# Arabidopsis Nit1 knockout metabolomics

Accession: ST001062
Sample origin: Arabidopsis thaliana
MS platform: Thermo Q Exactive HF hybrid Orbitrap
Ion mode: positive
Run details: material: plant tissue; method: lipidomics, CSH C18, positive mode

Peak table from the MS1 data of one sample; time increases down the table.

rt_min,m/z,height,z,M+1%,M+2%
12.09,447.834,4.8e5,-,-,-
12.09,894.660,4.3e5,1,62,-
12.11,1165.327,2.8e6,2,204,-
12.11,1135.845,9.9e5,2,152,-
12.11,868.645,7.7e5,1,57,-
12.11,434.825,5.7e5,-,-,-
12.11,1048.981,1.4e6,1,78,31
12.11,451.358,5.8e5,1,34,-
12.11,545.510,5.4e5,1,45,-
12.12,984.948,4.1e6,1,78,27
12.12,1173.353,1.8e6,2,89,-
12.12,445.368,1.6e6,1,27,-
12.12,749.697,8.9e5,1,62,-
12.12,909.901,8.4e5,1,80,-
12.12,1027.920,4.8e5,-,-,-
12.13,543.493,7.3e5,-,-,-
12.14,535.431,1.7e6,1,45,13
12.14,462.857,8.9e5,2,49,-
12.14,924.707,8.6e5,1,57,-
12.14,930.902,4.6e5,1,64,-
12.15,141.001,4.8e6,-,-,-
12.15,1115.028,5.8e5,1,75,-
12.16,448.841,1.1e6,2,49,-
12.16,896.675,8.4e5,1,57,-
12.16,1008.970,5.8e5,-,-,-
12.16,339.305,4.6e5,-,-,-
12.17,996.949,2.7e6,1,82,29
12.17,613.572,1.3e6,1,57,-
12.17,1010.964,2.4e6,1,64,29
12.17,920.918,6.4e5,1,52,-
12.18,937.933,4.7e5,1,84,-
12.19,397.383,5.7e5,-,-,-
12.19,1050.996,1.4e6,1,88,33
12.19,149.017,5.0e5,-,-,-
12.20,960.948,1.4e6,1,68,29
12.24,1038.996,2.1e6,1,85,38
12.24,613.572,8.8e5,1,55,-
12.24,1065.012,7.3e5,1,84,-
12.24,478.390,4.8e6,1,31,7
12.24,159.011,1.7e6,-,-,-
12.24,492.405,1.2e6,1,38,-
12.24,1020.991,1.1e6,1,65,-
12.24,279.145,7.0e5,-,-,-
12.24,681.634,5.7e5,1,62,-
12.24,149.017,4.6e5,-,-,-
12.25,1079.026,9.8e5,1,76,33
12.26,397.383,1.0e6,1,29,-
12.28,381.284,5.0e5,-,-,-
12.28,214.034,4.5e5,-,-,-
12.28,1026.995,1.3e6,1,91,40
12.28,850.618,6.6e5,1,54,-
12.29,1067.027,1.8e6,1,86,36
12.29,1049.022,1.7e6,1,62,28
12.29,214.109,4.5e5,-,-,-
12.30,1107.058,6.6e5,1,84,-
12.30,213.191,5.4e5,-,-,-
12.31,225.210,1.1e6,-,-,-
12.32,131.163,3.9e6,-,-,-
12.32,367.336,1.4e6,1,28,-
12.32,214.102,1.8e6,-,-,-
12.33,1077.054,1.3e6,1,88,36
12.33,130.162,7.6e5,-,-,-
12.34,1095.058,2.4e6,1,78,31
12.35,211.194,1.5e6,-,-,-
12.35,543.493,5.1e5,1,32,-
12.37,659.635,5.1e6,1,44,9
12.37,1049.961,4.6e6,1,85,30
12.37,1115.084,2.9e6,1,91,45
12.37,1129.099,8.4e5,1,86,-
12.37,161.133,5.5e5,-,-,-
12.37,1105.084,5.4e5,-,-,-
12.37,147.117,4.4e5,-,-,-
12.38,1123.089,1.3e6,1,62,-
12.39,131.163,4.6e6,-,-,-
12.39,214.071,4.8e5,-,-,-
12.40,141.001,5.2e6,-,-,-
12.40,214.080,1.9e6,-,-,-
12.40,214.101,1.6e6,-,-,-
12.40,149.031,4.5e5,-,-,-
12.40,214.074,8.6e5,-,-,-
12.41,1151.121,9.7e5,1,104,-
12.45,338.342,7.4e5,-,-,-
12.45,283.275,5.0e5,-,-,-
12.45,493.409,4.4e5,-,-,-
12.45,209.081,3.2e6,1,14,-
12.45,1179.151,9.4e5,1,104,-
12.45,681.634,6.1e5,1,40,-
12.45,121.029,5.7e5,-,-,-
12.47,281.165,2.2e6,1,13,-
12.47,232.120,1.5e6,-,-,-
12.48,214.102,1.7e6,-,-,-
12.48,219.048,9.8e5,1,10,-
12.48,130.161,8.4e5,-,-,-
12.48,214.109,4.7e5,-,-,-
12.49,532.440,6.0e5,-,-,-
12.52,214.106,7.8e5,-,-,-
12.54,131.163,4.5e6,-,-,-
12.54,151.028,5.0e5,-,-,-
12.55,338.233,5.6e5,-,-,-
12.57,163.133,1.8e6,-,-,-
12.57,279.174,7.5e5,-,-,-
12.57,121.029,5.8e5,-,-,-
12.59,160.023,8.5e5,-,-,-
12.60,167.034,1.2e6,-,-,-
12.60,265.144,6.4e5,-,-,-
12.61,191.071,2.7e6,1,11,-
12.61,380.280,1.8e6,-,-,-
12.61,352.249,9.1e5,-,-,-
12.61,149.031,4.7e5,-,-,-
12.62,236.072,2.9e6,-,-,-
12.64,277.911,7.2e5,-,-,-
12.65,229.109,6.1e5,-,-,-
12.67,132.138,1.1e6,1,8,-
12.67,144.175,1.1e6,-,-,-
12.68,323.197,9.8e5,1,23,-
12.68,413.267,3.4e6,1,29,-
12.69,131.163,4.6e6,-,-,-
12.69,216.923,2.7e6,-,-,-
12.69,156.113,2.0e6,1,13,-
12.69,218.920,9.5e5,-,-,-
12.69,129.102,7.3e5,-,-,-
12.69,342.869,4.3e5,-,-,-
12.70,317.115,2.6e6,1,17,-
12.70,247.167,2.6e6,1,14,-
12.70,352.898,1.2e6,-,-,-
12.70,420.886,1.2e6,-,-,-
12.70,488.873,8.7e5,-,-,-
12.70,429.241,7.7e5,-,-,-
12.70,556.861,7.0e5,-,-,-
12.70,178.095,6.2e5,-,-,-
12.70,410.857,4.8e5,-,-,-
12.70,478.844,4.7e5,-,-,-
12.70,692.836,4.5e5,-,-,-
12.71,362.927,2.4e6,-,-,-
12.71,430.914,2.3e6,-,-,-
12.71,871.575,1.7e6,1,53,-
12.71,498.902,1.2e6,-,-,-
12.71,294.939,1.1e6,-,-,-
12.71,158.964,9.6e5,-,-,-
12.71,566.890,9.1e5,-,-,-
12.71,252.046,8.4e5,1,6,-
12.71,769.488,2.5e6,1,52,-
12.71,242.121,2.1e6,1,11,-
12.71,258.098,1.6e6,-,-,-
12.71,764.532,1.6e6,-,-,-
12.71,369.352,6.3e5,-,-,-
12.72,300.145,2.8e6,-,-,-
12.72,187.058,1.6e6,1,19,4
12.72,198.957,1.2e6,-,-,-
12.72,200.074,1.1e6,-,-,-
12.72,284.994,1.0e6,-,-,-
12.72,146.165,9.6e5,-,-,-
12.73,164.921,9.5e5,-,-,-
12.73,264.929,6.5e5,-,-,-
12.74,258.150,6.5e5,-,-,-
12.75,226.952,4.4e6,-,-,-
12.75,362.927,1.1e6,-,-,-
12.76,352.898,5.0e5,-,-,-
